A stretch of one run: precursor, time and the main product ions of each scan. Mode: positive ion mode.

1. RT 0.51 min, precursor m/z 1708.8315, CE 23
511.1526:100 1252.8979:99 633.5768:93 1378.8978:93 322.5604:90 772.8237:90 458.4467:89 175.8214:87 171.8550:87 168.7831:84 577.8579:80

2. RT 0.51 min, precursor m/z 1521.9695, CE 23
1521.9657:100 704.8091:17 458.0419:17 262.5434:17

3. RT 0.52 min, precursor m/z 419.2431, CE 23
390.8322:100 155.9429:94 117.0948:93 246.0015:85 125.9212:85

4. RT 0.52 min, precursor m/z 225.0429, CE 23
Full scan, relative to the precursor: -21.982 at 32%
225.0423:100 115.0651:26 106.9094:24 191.7833:21

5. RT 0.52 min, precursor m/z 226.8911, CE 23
115.1340:100 173.9998:77 78.9101:75

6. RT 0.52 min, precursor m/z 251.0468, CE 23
251.0469:100 135.0802:18 210.9867:15 178.1265:14 147.8940:14

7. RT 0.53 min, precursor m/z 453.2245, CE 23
453.2247:100 242.0474:27 430.9736:27 53.0363:26 294.0788:26 110.0147:23 171.8480:23 399.6772:22 110.0567:22 168.0551:22 138.8925:22 110.9648:21 213.2036:21 247.1895:20

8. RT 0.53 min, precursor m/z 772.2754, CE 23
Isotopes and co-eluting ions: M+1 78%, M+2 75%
162.8619:100 157.9326:98 690.1561:95 94.1078:93 640.9844:91 391.9710:91

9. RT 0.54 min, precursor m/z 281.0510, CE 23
281.0513:100 273.1527:51 153.0606:48 62.9920:47 71.9599:42

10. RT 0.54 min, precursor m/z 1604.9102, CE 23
1245.1646:100 743.7149:92 515.5501:90 194.9273:88 155.9558:87

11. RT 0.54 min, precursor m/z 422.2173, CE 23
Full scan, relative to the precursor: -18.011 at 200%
354.7820:100 333.0252:86 243.2678:79 56.8898:75 82.0524:74

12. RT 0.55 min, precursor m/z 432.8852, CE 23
194.0484:100 355.7554:97 217.9644:95 336.1937:88 262.9881:87 60.8867:87

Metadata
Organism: Homo sapiens
Acquired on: Thermo Orbitrap Exploris 240
Treatment: HCMV infection (TB40/E-GFP)
Material: cultured fibroblast cells
Strain: HFF-hTERT fibroblasts
Time: 24 hours post infection
Title: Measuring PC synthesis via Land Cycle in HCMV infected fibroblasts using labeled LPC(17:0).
